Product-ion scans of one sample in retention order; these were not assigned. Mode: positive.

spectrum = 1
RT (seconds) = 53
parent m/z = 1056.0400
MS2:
114.1001(28)
304.7635(27)
341.8450(27)
523.9385(28)
599.5896(20)
841.7455(29)
943.9975(100)
944.9800(40)
945.0413(23)
945.9985(30)
960.8805(20)
961.9111(20)
970.1819(20)
987.2236(18)
//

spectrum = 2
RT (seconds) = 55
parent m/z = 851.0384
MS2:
164.9236(28)
175.9866(33)
213.0060(41)
215.0559(33)
347.9477(28)
388.9905(27)
391.9323(26)
397.1348(27)
563.9686(25)
656.9606(28)
681.7690(26)
759.2158(31)
793.3284(30)
808.0034(100)
//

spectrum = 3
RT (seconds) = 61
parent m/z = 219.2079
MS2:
109.9358(6)
112.9276(5)
130.0412(23)
135.0451(32)
141.9334(42)
148.0031(51)
160.8998(47)
217.1045(100)
//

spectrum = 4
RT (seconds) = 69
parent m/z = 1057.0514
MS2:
114.1024(40)
132.9856(36)
263.0954(49)
403.7626(41)
447.4950(32)
802.0421(32)
901.3355(36)
905.1219(29)
922.0056(35)
943.9980(31)
944.9907(100)
1001.1125(32)
1012.7142(39)
1035.6760(33)
//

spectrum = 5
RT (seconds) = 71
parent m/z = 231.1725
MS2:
135.1125(47)
183.1114(22)
192.8869(34)
210.9719(34)
229.1526(41)
229.2197(100)
//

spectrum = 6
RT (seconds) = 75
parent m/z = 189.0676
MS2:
75.0402(45)
78.9414(7)
90.8999(55)
143.0751(53)
146.0568(100)
162.0125(47)
186.9596(7)
187.0575(37)
//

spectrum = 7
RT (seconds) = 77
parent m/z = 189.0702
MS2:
115.0582(58)
142.0662(44)
142.9881(27)
143.0704(57)
146.0620(100)
152.9494(40)
187.0902(46)
189.0664(39)
//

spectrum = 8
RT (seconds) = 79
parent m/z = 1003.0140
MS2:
223.9104(37)
297.1746(26)
378.1353(25)
588.9550(28)
603.8524(31)
689.7333(23)
699.5899(30)
703.1161(26)
726.8724(36)
757.7144(22)
838.4755(31)
944.0003(100)
945.0021(34)
956.7216(29)
//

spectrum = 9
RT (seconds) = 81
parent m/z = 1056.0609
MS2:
114.1024(95)
115.0867(47)
129.0535(41)
480.4099(34)
720.8699(40)
772.9885(39)
789.9636(38)
921.9693(34)
944.0028(100)
945.0214(31)
946.0057(31)
995.9993(45)
1021.9317(28)
1039.9463(32)
//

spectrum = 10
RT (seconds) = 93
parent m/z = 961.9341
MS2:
79.0388(11)
409.0028(8)
467.4938(20)
508.0215(14)
673.4030(15)
711.1827(8)
730.4135(8)
739.9665(9)
758.3561(12)
803.7908(13)
828.5069(12)
876.4438(10)
895.0014(10)
959.9648(100)
//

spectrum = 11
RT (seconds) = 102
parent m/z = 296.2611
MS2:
77.0553(13)
103.0741(69)
183.0909(71)
231.0364(71)
237.8995(60)
239.2371(82)
256.2321(76)
257.1345(22)
257.2458(100)
258.2463(60)
277.1039(36)
//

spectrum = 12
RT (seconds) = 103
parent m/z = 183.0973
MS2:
95.0081(14)
97.9700(46)
105.0679(42)
141.9547(100)
142.9691(40)
159.9727(46)
//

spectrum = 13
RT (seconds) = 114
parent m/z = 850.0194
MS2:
130.0843(48)
173.9933(47)
379.0374(47)
402.9829(37)
405.0752(48)
429.9944(35)
549.4723(48)
675.9871(35)
697.8010(55)
724.0471(40)
757.1829(36)
762.1034(46)
783.1476(38)
808.0072(100)
//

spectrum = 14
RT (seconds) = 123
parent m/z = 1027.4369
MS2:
469.0268(86)
519.2392(59)
628.6891(60)
634.8925(66)
678.7795(67)
731.2255(84)
874.6000(72)
884.6467(76)
922.0380(52)
943.2086(66)
944.0122(100)
948.4904(57)
968.9437(69)
1024.4655(90)
//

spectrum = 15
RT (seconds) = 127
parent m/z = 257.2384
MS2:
97.0659(74)
125.0937(65)
139.0014(68)
169.0154(71)
181.1517(69)
221.0546(65)
229.1075(69)
232.9859(100)
235.9757(81)
236.8999(63)
237.2289(77)
238.2282(63)
240.0565(87)
255.2583(65)
//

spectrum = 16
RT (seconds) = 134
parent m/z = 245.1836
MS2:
186.1280(34)
187.0986(26)
202.9354(44)
211.1225(9)
227.0996(100)
227.1806(32)
230.1210(55)
243.1286(18)
245.1867(31)
//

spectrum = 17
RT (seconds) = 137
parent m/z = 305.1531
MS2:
185.0744(13)
191.0228(14)
196.9297(12)
205.0984(12)
225.0973(16)
238.0807(13)
250.0730(14)
252.1009(13)
256.1716(17)
259.0787(15)
267.0454(16)
274.1598(15)
285.2941(12)
305.1562(100)
//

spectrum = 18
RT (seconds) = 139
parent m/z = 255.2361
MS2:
125.0959(51)
137.1328(100)
147.1111(39)
163.1445(40)
167.0341(37)
196.0901(47)
198.9207(41)
200.9272(37)
217.1922(53)
219.2109(45)
237.1237(47)
237.2248(67)
253.1861(35)
255.2361(35)
//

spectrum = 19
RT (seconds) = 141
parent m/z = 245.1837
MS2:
124.0052(19)
132.1011(21)
163.0784(20)
167.1498(27)
173.1258(22)
199.1733(19)
200.7635(22)
201.1331(29)
202.0233(19)
203.0997(29)
209.2006(31)
240.0965(25)
243.0477(26)
245.1841(100)
//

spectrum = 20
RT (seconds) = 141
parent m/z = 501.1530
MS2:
201.1247(90)
311.1801(75)
330.0628(100)
336.2275(84)
365.0338(98)
371.0744(90)
410.9497(59)
435.8628(51)
457.1928(65)
460.2235(49)
489.4780(20)
498.4932(84)
499.2044(80)
499.2383(80)
//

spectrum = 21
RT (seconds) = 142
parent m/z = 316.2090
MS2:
145.8415(28)
180.0736(27)
182.0555(26)
195.0739(25)
197.0838(30)
205.1156(25)
252.0786(29)
253.0497(30)
256.1365(25)
258.9312(26)
281.0939(26)
286.2663(25)
299.1954(31)
316.2098(100)
//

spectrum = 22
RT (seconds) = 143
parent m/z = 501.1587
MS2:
104.1031(50)
173.0341(49)
240.1303(45)
286.0306(55)
306.2841(37)
343.0976(39)
397.2302(47)
414.2679(46)
415.9264(40)
442.1009(41)
480.2220(45)
487.2522(42)
498.7863(45)
501.1568(100)
//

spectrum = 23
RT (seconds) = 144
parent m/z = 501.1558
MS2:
188.0688(12)
218.1228(16)
241.0658(15)
249.1767(13)
279.1719(17)
317.0852(15)
325.1239(19)
345.1912(16)
347.1353(19)
386.2401(13)
453.1079(17)
489.5087(28)
499.2533(18)
501.1585(100)
//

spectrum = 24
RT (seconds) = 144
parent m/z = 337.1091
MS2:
111.0509(40)
147.0651(47)
197.0438(31)
206.1031(33)
222.1418(44)
230.0785(29)
242.0929(39)
258.9025(44)
262.9921(30)
292.1014(39)
335.1407(42)
335.1926(43)
335.2318(36)
337.1064(100)
//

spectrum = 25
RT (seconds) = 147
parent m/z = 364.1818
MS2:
129.0987(57)
133.0797(57)
151.0942(64)
199.1480(83)
205.1071(52)
213.1572(71)
228.0902(54)
231.1085(59)
263.1373(60)
281.0772(78)
300.1808(62)
323.1351(100)
356.1597(76)
362.2744(65)
//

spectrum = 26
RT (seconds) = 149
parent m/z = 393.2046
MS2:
213.1571(26)
214.0619(24)
233.1316(17)
235.1355(17)
239.8405(17)
242.1424(18)
249.1547(16)
271.1002(19)
278.1519(17)
338.2230(18)
369.1713(18)
378.0385(18)
386.9366(20)
393.2084(100)
//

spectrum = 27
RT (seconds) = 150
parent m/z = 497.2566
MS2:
82.0809(9)
196.1122(64)
269.1343(100)
277.1503(86)
283.1465(89)
301.2094(55)
323.2252(57)
390.8851(66)
431.9882(9)
453.2010(96)
479.2674(70)
481.2127(39)
493.9929(34)
495.2234(71)
//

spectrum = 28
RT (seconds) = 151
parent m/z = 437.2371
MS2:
154.0887(17)
161.0967(19)
214.8896(19)
225.0882(23)
270.8413(22)
299.1988(24)
301.1402(17)
358.1305(29)
372.8437(21)
410.2227(35)
418.7318(22)
422.0700(26)
434.2227(20)
437.2373(100)
//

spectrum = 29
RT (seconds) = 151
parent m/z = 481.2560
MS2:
157.0627(79)
166.0912(57)
211.0643(60)
219.1203(59)
221.8540(79)
285.1863(54)
333.1505(76)
337.1768(65)
352.8618(65)
400.7285(67)
436.7271(100)
474.5383(68)
479.2933(70)
479.7117(73)
//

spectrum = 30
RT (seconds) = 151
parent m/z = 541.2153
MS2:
302.1945(48)
330.9526(56)
395.1978(54)
480.4858(46)
480.9855(46)
487.2345(60)
489.4927(88)
494.0944(71)
498.4884(54)
498.9818(100)
507.4980(54)
509.9876(95)
512.5212(51)
535.9059(53)
//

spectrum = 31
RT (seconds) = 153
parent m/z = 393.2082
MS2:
110.0694(8)
149.0195(8)
160.0779(8)
206.1032(7)
241.0906(9)
263.1527(8)
303.2024(9)
306.1693(8)
329.1739(8)
347.1948(7)
355.1727(8)
367.2084(8)
391.6648(9)
393.2108(100)
//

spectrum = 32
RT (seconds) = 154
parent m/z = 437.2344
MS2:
132.8617(33)
136.0767(34)
221.0753(36)
265.0976(28)
316.7062(34)
397.2146(31)
397.4804(41)
417.1494(29)
430.1929(31)
433.2199(42)
434.1940(31)
435.1069(34)
435.2709(32)
437.2373(100)
//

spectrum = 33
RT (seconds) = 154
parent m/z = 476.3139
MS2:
189.1130(74)
232.9039(100)
233.1104(82)
247.1420(88)
261.1363(68)
291.1736(65)
300.1396(63)
348.7653(65)
364.1370(95)
419.1925(70)
421.1590(75)
432.2097(74)
454.4138(63)
476.3136(72)
//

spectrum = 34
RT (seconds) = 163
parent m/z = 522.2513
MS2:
88.9559(82)
186.1657(66)
203.0570(69)
244.1036(58)
290.1554(75)
304.1733(62)
316.1218(79)
431.9612(75)
468.9661(67)
480.4731(84)
498.5036(100)
498.9907(62)
507.5007(62)
519.1708(60)
//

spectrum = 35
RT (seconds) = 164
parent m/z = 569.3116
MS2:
148.0637(18)
231.9905(17)
338.1975(20)
387.1951(17)
404.0386(16)
466.2421(22)
469.7469(16)
470.6834(22)
483.2014(18)
513.9149(20)
523.2834(17)
525.2657(18)
564.9054(19)
569.3167(100)
//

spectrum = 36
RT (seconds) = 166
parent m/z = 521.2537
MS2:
117.0767(5)
237.8721(6)
249.8465(7)
279.9075(6)
280.1306(8)
284.1960(6)
353.2474(6)
354.8503(6)
406.1739(7)
433.8873(7)
467.1646(7)
518.5775(8)
519.3029(6)
521.2571(100)
//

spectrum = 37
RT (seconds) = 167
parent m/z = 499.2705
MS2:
172.9191(38)
221.1345(34)
265.1528(42)
327.0361(38)
351.0103(44)
428.2097(33)
446.9102(41)
452.1935(46)
453.1971(53)
457.2057(33)
491.1926(33)
494.0154(43)
495.1795(53)
499.2762(100)
//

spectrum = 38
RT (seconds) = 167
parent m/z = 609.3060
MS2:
131.0669(91)
136.0767(100)
147.0701(77)
305.1186(79)
325.1636(88)
362.1080(67)
402.1048(72)
497.0192(74)
508.1785(67)
516.2459(89)
524.6458(70)
604.7678(72)
606.6292(86)
609.3147(96)
//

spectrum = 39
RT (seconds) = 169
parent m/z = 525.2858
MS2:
120.0783(7)
134.0457(8)
251.1568(8)
267.0974(9)
283.1532(9)
307.6754(11)
388.1786(8)
409.7272(9)
413.2639(7)
505.0287(9)
507.2855(8)
522.2741(8)
522.5499(7)
525.2863(100)
//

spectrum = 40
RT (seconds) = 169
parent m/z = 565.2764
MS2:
159.0796(21)
167.0700(24)
270.0427(21)
323.1745(20)
330.0084(18)
426.7073(26)
451.6811(27)
480.9943(26)
504.4922(17)
539.3442(19)
559.8454(27)
563.1293(29)
563.3215(17)
565.2808(100)
//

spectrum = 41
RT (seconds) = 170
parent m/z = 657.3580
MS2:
166.0861(70)
236.9886(50)
274.1070(57)
339.1093(66)
414.0411(46)
414.2635(43)
437.2224(53)
449.4969(64)
509.2195(62)
615.1289(47)
650.9348(83)
654.3506(64)
655.3499(100)
655.8391(50)
//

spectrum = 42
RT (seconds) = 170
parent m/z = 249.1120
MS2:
116.0645(40)
135.0430(30)
157.0702(79)
158.0596(5)
161.0639(52)
171.1255(53)
184.0482(37)
187.0766(32)
203.1138(39)
204.0793(41)
209.1142(59)
227.0963(57)
247.0980(26)
249.1139(100)
//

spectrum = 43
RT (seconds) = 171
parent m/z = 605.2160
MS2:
124.9377(21)
156.0615(19)
159.0996(28)
216.9338(19)
246.2320(18)
247.2387(19)
301.0261(18)
311.2044(24)
365.1247(21)
397.1308(19)
494.6961(21)
550.4569(24)
597.9388(20)
605.2164(100)
//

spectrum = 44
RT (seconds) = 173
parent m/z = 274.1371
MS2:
136.0255(34)
149.1384(100)
159.9972(96)
160.9325(51)
164.9159(68)
175.1164(85)
208.9559(87)
209.1228(77)
231.1210(77)
235.1354(83)
239.1566(100)
272.1301(85)
274.1390(79)
//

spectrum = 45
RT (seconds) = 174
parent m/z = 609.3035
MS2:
198.0177(21)
417.6697(21)
432.1682(18)
440.8924(19)
536.3163(21)
568.5251(20)
591.3631(23)
597.4964(19)
602.1906(19)
603.2803(26)
606.6630(19)
607.2369(18)
607.5261(24)
609.3083(100)
//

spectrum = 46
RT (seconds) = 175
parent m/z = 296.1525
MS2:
119.0902(54)
125.0958(33)
178.0974(42)
237.0959(29)
253.1320(29)
254.2479(35)
257.2527(33)
258.2527(33)
267.1657(31)
271.1068(42)
275.2582(29)
279.1521(29)
279.2250(38)
296.1485(100)
//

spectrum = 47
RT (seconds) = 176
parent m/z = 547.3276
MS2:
176.0791(36)
177.1098(100)
219.0821(39)
412.0631(36)
431.2087(35)
435.3848(46)
488.2016(41)
489.2840(48)
503.2993(37)
539.4921(36)
544.5010(39)
544.9980(53)
545.2582(42)
547.3275(48)
//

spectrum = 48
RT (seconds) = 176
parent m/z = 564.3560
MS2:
189.0417(89)
265.1687(85)
459.2717(89)
463.8469(93)
477.1869(79)
481.2650(82)
497.9154(92)
498.7863(90)
537.7692(80)
556.9295(97)
557.5967(85)
559.7654(98)
562.2073(100)
564.3553(100)
//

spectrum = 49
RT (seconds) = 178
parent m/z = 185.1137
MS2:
94.9557(13)
97.9956(14)
127.0880(14)
127.1073(10)
141.9523(14)
163.1113(13)
163.9458(9)
183.0909(10)
185.1147(100)
//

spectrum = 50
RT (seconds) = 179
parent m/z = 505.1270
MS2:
137.0931(45)
166.0835(60)
267.1331(41)
323.0850(52)
409.1996(52)
421.4161(53)
473.2299(42)
477.8479(44)
480.2394(45)
488.2412(52)
497.2406(61)
502.7591(45)
502.9957(43)
505.1324(100)
//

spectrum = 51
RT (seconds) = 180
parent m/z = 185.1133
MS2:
78.8866(18)
105.0659(15)
111.0823(16)
113.9578(3)
114.9586(12)
126.9839(14)
141.9618(12)
145.1045(12)
147.9474(2)
159.9771(14)
167.1317(13)
180.0202(2)
183.1393(10)
185.1153(100)
//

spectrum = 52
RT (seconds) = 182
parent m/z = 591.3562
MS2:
131.0691(22)
134.0899(18)
253.1796(16)
265.1650(17)
279.8906(15)
307.1974(16)
524.2990(15)
525.7036(18)
585.2368(20)
585.7858(15)
586.2821(19)
588.2886(16)
588.9356(17)
591.3582(100)
//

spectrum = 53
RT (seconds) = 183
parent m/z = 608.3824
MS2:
221.1491(13)
268.1393(13)
283.1700(12)
304.0832(13)
341.0289(13)
345.1653(12)
416.2757(12)
569.4461(14)
577.2284(15)
585.3138(11)
591.3523(33)
592.3653(15)
598.0511(13)
608.3884(100)
//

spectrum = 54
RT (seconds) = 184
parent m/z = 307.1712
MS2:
133.0958(64)
144.0803(84)
161.0564(82)
166.0836(82)
171.0267(94)
188.0907(72)
220.0761(98)
227.9400(96)
238.0807(66)
248.0564(92)
265.0781(100)
265.2207(68)
290.2505(74)
305.1393(78)
//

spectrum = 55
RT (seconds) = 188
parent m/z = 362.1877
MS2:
91.8914(8)
180.1540(10)
217.1102(8)
228.1747(16)
239.1293(10)
283.1736(12)
320.0909(8)
324.9735(8)
327.1766(8)
343.1718(8)
352.2009(14)
360.1783(40)
360.6767(33)
362.1915(100)
//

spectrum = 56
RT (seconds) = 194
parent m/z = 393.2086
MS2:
103.0519(85)
147.1110(93)
149.0219(66)
166.0785(81)
186.0979(75)
227.1776(66)
245.0967(86)
252.1261(83)
305.1567(85)
325.1921(100)
327.2016(85)
370.1739(80)
371.1779(92)
391.2552(78)
//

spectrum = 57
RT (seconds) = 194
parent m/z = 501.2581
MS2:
212.8900(13)
221.9520(9)
243.1221(10)
409.8442(9)
458.2658(12)
461.8688(12)
465.2455(10)
490.2704(12)
498.2586(18)
498.8926(12)
499.2055(16)
499.2627(10)
499.5024(11)
501.2563(100)
//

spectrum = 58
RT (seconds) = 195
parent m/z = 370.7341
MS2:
144.0817(35)
177.1160(39)
188.0961(46)
193.1523(39)
210.1154(45)
211.1699(100)
221.1355(36)
232.1208(36)
264.1541(49)
275.1592(38)
349.1630(35)
353.2360(40)
355.2326(39)
369.1981(38)
//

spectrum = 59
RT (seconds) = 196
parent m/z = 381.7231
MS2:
93.0762(52)
133.0844(75)
146.0220(48)
155.0961(45)
167.0753(44)
188.0990(63)
221.1346(100)
237.1329(52)
251.0813(52)
297.1817(48)
366.6863(58)
373.2094(51)
379.0108(56)
379.1736(62)
//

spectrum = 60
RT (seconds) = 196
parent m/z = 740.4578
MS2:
329.2427(21)
528.9720(21)
602.1863(25)
604.0388(23)
626.7098(22)
651.8499(21)
674.9947(20)
692.3028(26)
723.0576(24)
723.4342(28)
731.5436(24)
737.9203(22)
738.1366(45)
740.4653(100)
//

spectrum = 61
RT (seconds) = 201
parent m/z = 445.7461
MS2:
132.1011(70)
135.0477(62)
232.1208(79)
262.1342(58)
338.7100(74)
344.9952(79)
414.8029(63)
437.2255(63)
437.7428(62)
438.2510(100)
438.8345(93)
439.2474(59)
439.7564(68)
444.2169(67)
//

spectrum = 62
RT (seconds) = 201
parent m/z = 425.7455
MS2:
95.9709(44)
141.0550(41)
166.0862(44)
210.1180(77)
211.1222(41)
221.1492(48)
265.1678(59)
297.1437(43)
305.1601(44)
314.9340(45)
395.2058(46)
406.7635(76)
410.9287(44)
417.2422(100)
//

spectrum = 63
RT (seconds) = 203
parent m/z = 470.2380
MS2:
149.0535(18)
223.7943(24)
251.1317(25)
262.1279(17)
305.1603(20)
307.1627(23)
309.1227(26)
349.1817(20)
414.6532(17)
459.2336(27)
467.9500(33)
468.2613(28)
468.4668(23)
470.2397(100)
//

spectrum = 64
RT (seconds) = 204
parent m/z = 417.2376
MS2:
116.0625(25)
129.1078(26)
166.0914(25)
188.1060(31)
221.1286(25)
279.1786(22)
321.9379(20)
351.1855(34)
371.4235(36)
392.1929(23)
414.2426(27)
415.0059(40)
415.2058(100)
415.4926(21)
//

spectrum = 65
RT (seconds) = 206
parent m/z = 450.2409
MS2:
151.0355(10)
177.1080(9)
199.1311(11)
232.1302(10)
277.1536(9)
298.1772(9)
429.8943(10)
430.2256(12)
430.8864(9)
433.8828(12)
435.2104(9)
436.1950(10)
444.5441(9)
450.2429(100)
//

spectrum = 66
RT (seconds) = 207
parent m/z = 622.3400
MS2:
120.0762(61)
267.0648(55)
283.1532(66)
308.8671(54)
343.1004(53)
349.1873(72)
474.2003(60)
533.9543(66)
548.8008(63)
578.3191(51)
615.4008(83)
619.3036(61)
619.7387(56)
622.3454(100)
//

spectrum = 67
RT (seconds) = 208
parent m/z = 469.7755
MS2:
145.0184(56)
189.1076(70)
199.1200(73)
232.1270(82)
254.1465(57)
262.1053(61)
277.1438(54)
417.3405(65)
433.2822(54)
444.8975(76)
445.2328(58)
450.2149(86)
461.2621(100)
467.2449(59)
//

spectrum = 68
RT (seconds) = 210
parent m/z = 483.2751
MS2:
186.1196(38)
188.0996(49)
232.1329(36)
265.1753(55)
270.9823(37)
271.1331(44)
409.2119(38)
441.1481(44)
445.5477(38)
446.2244(50)
452.8661(46)
458.2274(38)
459.2370(100)
460.2406(39)
//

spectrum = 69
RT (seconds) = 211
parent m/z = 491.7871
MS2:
232.1269(56)
237.2155(51)
281.1307(48)
313.6920(53)
315.6869(58)
435.4431(63)
454.0575(69)
461.7534(58)
483.7749(55)
488.5886(61)
488.9205(100)
489.2970(54)
489.5872(58)
489.9140(56)
//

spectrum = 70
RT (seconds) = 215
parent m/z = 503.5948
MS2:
309.0701(18)
350.1976(16)
363.0667(17)
459.2377(17)
470.5711(15)
474.9245(17)
481.1996(15)
494.2716(18)
497.7468(17)
501.2559(22)
501.3055(19)
501.5952(22)
501.9162(15)
503.6005(100)
//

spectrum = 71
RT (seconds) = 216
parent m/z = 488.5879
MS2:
165.8964(9)
167.0674(7)
215.0560(7)
291.1768(7)
296.1393(8)
433.4849(8)
437.2431(10)
481.2631(8)
481.9202(8)
482.2349(7)
485.9088(8)
486.5863(15)
486.9272(9)
488.5866(100)
//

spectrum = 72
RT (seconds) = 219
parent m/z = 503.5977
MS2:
110.0653(43)
191.1082(35)
210.1085(35)
248.0064(37)
287.1412(47)
316.1398(49)
371.2196(46)
409.1758(35)
439.2185(42)
496.6064(44)
498.9290(51)
501.2669(44)
501.9210(51)
503.6033(100)
//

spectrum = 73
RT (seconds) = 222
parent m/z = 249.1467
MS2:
92.9417(4)
193.1827(9)
221.0959(27)
227.0904(27)
229.2129(23)
231.0922(29)
247.0950(34)
247.1763(25)
249.1486(100)
//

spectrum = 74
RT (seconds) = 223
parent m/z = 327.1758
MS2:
123.1146(25)
145.0998(32)
183.0963(21)
184.8673(36)
231.1333(28)
251.1695(48)
254.9149(35)
259.1460(27)
267.2666(23)
268.2697(30)
301.0678(29)
325.1526(24)
325.2361(30)
327.1796(100)
//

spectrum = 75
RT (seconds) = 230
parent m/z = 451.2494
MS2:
107.9643(58)
173.1075(73)
260.1562(80)
323.2176(76)
323.7653(75)
337.9185(100)
339.9178(58)
348.1856(58)
403.8625(63)
423.1791(58)
432.2304(58)
449.0921(59)
449.2310(63)
449.2436(58)
//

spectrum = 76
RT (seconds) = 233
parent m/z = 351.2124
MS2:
111.0110(14)
122.0119(15)
122.1021(14)
167.1420(15)
181.0793(12)
207.1302(15)
235.1325(12)
250.1516(12)
271.2117(20)
275.0107(15)
303.1746(13)
349.1511(13)
349.1968(39)
351.2145(100)
//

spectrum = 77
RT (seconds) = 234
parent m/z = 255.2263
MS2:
97.0993(78)
127.0042(43)
139.1235(15)
147.1087(68)
163.1420(58)
169.0776(54)
176.9969(58)
186.1523(29)
215.2109(66)
219.1796(49)
219.2149(66)
237.2076(100)
253.0056(48)
//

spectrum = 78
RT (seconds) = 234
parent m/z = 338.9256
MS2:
132.9902(38)
135.1774(42)
215.0650(38)
225.1153(33)
238.9754(39)
269.1247(30)
287.1732(31)
295.1437(49)
303.1540(31)
319.2261(35)
321.3098(38)
337.1020(100)
337.1679(40)
337.2036(30)
//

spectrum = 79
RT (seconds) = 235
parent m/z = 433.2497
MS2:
114.1279(100)
132.0097(93)
151.1139(74)
158.9668(74)
240.1028(78)
243.1285(87)
259.1077(87)
268.1330(80)
304.0974(96)
311.2224(96)
386.2364(76)
398.6997(80)
414.2279(83)
431.1513(80)
//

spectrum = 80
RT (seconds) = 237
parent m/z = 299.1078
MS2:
111.0761(9)
174.0069(7)
230.1360(11)
233.9165(8)
253.0721(9)
257.2533(8)
267.7551(9)
271.0790(13)
279.1440(9)
283.2527(7)
284.1859(8)
297.1419(14)
297.2454(9)
299.1102(100)
//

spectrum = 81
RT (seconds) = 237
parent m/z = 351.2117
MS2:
129.0739(16)
207.1131(27)
229.1136(17)
233.0771(28)
249.2020(19)
285.1833(26)
288.0541(21)
291.1499(24)
298.1053(24)
333.1928(23)
333.2184(29)
333.2998(30)
335.9285(24)
351.2120(100)
//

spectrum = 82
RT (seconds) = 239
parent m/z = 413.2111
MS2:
105.0354(53)
147.0822(67)
166.9904(53)
213.0180(64)
216.9371(52)
230.0123(55)
247.0889(53)
279.1920(62)
289.8371(73)
367.3421(56)
410.2354(50)
411.1793(72)
411.2434(100)
411.2721(62)
//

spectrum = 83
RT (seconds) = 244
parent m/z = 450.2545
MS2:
131.0804(28)
135.0546(22)
196.1205(26)
210.9342(31)
231.0605(31)
263.1243(26)
337.9261(100)
339.9196(32)
347.1982(24)
355.9380(37)
357.1707(25)
393.1982(35)
433.1698(23)
447.2263(28)
//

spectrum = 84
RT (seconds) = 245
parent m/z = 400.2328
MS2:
165.1281(44)
224.1694(46)
263.1501(77)
271.1591(77)
278.1284(89)
279.2216(77)
319.1652(93)
346.1753(51)
353.1946(77)
359.2123(52)
370.1086(66)
381.3192(49)
398.1866(100)
398.2401(64)
//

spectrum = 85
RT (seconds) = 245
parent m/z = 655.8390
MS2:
232.1206(36)
337.1914(34)
337.2430(34)
337.9293(98)
339.9119(100)
340.8707(44)
427.8633(40)
463.1055(44)
509.2328(40)
513.3145(44)
539.8387(35)
562.9246(42)
598.2602(40)
652.3673(37)
//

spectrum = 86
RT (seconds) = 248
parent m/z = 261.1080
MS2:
95.0916(1)
142.0828(9)
156.0865(10)
205.1214(11)
223.0830(12)
241.0875(11)
259.1236(7)
261.1105(100)
//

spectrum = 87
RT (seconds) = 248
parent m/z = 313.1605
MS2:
155.1406(33)
159.9746(34)
191.1383(32)
191.9509(28)
200.9412(37)
206.9326(32)
207.9449(51)
209.1229(33)
212.2015(100)
217.9402(30)
221.1551(31)
288.9127(29)
298.9271(32)
313.1612(92)
//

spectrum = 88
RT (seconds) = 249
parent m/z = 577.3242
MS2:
99.0110(35)
195.1240(44)
261.1115(100)
263.1277(73)
319.1904(32)
365.1822(32)
377.2419(39)
402.7913(31)
407.3298(39)
494.2717(36)
531.0886(37)
574.1627(28)
575.3031(28)
575.5419(54)
//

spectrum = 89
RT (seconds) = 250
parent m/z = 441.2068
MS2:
106.0762(13)
143.1048(15)
165.0873(15)
180.2152(19)
231.1151(14)
311.1800(12)
355.1237(19)
358.3717(11)
374.9297(11)
388.1590(13)
390.2990(15)
400.8203(18)
439.2145(13)
441.2048(100)
//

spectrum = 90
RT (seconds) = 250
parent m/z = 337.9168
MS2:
95.0256(69)
191.0062(31)
221.0781(33)
227.1234(42)
242.1455(43)
249.1453(47)
274.7928(43)
290.1588(35)
296.1564(38)
331.3693(46)
335.1806(39)
336.2164(43)
336.2477(56)
337.9201(100)
//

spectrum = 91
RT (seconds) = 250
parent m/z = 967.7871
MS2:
144.0826(23)
167.0700(38)
207.0700(29)
231.7873(28)
275.0106(21)
285.1726(23)
337.9174(100)
339.9150(56)
652.8497(29)
681.2186(21)
766.8416(24)
787.7105(23)
946.8234(23)
965.5765(27)
//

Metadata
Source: Homo sapiens
Acquired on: maXis
Preparation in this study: Skin swabs extracted in 50% ethanol, analysed by LC-MS/MS on a Bruker maXis qTOF.
Time: day 9
Material: facial skin swab
Data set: 3D molecular analysis of skin surface Time Course -man-Face. MS/MS Data
MassIVE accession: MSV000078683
